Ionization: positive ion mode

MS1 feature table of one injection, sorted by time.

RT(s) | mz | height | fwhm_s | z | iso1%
232 | 1215.212 | 2.9e1 | 3 | - | -
233 | 409.181 | 3.7e1 | 3 | - | -
233 | 1183.228 | 3.2e1 | 4 | - | -
233 | 600.611 | 1.1e1 | 3 | - | -
233 | 592.107 | 3.6e1 | 2 | - | -
233 | 111.983 | 1.4e1 | 6 | - | -
234 | 110.018 | 9.1e0 | 8 | - | -
234 | 169.982 | 9.1e0 | 5 | - | -
235 | 723.089 | 3.3e1 | 2 | - | -
235 | 330.022 | 9.1e0 | 3 | - | -
236 | 449.100 | 4.2e1 | 3 | - | -
236 | 186.955 | 2.9e1 | 4 | - | -
236 | 609.137 | 2.4e1 | 3 | - | -
236 | 333.035 | 1.8e1 | 5 | - | -
236 | 515.134 | 4.5e1 | 3 | - | -
236 | 663.075 | 8.2e0 | 3 | - | -
238 | 141.958 | 2.9e1 | 6 | - | -
238 | 757.219 | 3.4e1 | 4 | - | -
238 | 640.270 | 2.7e1 | 4 | - | -
239 | 128.950 | 4.5e1 | 14 | - | -
239 | 727.209 | 2.1e1 | 4 | - | -
240 | 147.052 | 9.1e0 | 5 | - | -
240 | 112.955 | 1.2e1 | 4 | - | -
240 | 154.988 | 1.1e1 | 6 | - | -
241 | 227.165 | 1.2e1 | 3 | - | -
242 | 337.057 | 4.1e1 | 4 | - | -
242 | 110.018 | 1.5e1 | 5 | - | -
242 | 610.260 | 1.3e1 | 3 | - | -
242 | 652.805 | 5.4e1 | 3 | 2 | 70
242 | 127.074 | 1.2e1 | 3 | - | -
243 | 660.799 | 1.5e1 | 2 | - | -
243 | 158.002 | 9.1e0 | 6 | - | -
244 | 664.073 | 2.9e1 | 2 | - | -
244 | 112.017 | 1.1e1 | 13 | - | -
245 | 729.215 | 1.6e1 | 2 | - | -
245 | 581.137 | 1.3e1 | 4 | - | -
246 | 169.981 | 1.1e1 | 6 | - | -
246 | 115.962 | 1.3e1 | 12 | - | -
247 | 611.162 | 4.0e1 | 5 | - | -
247 | 111.985 | 1.8e1 | 6 | - | -
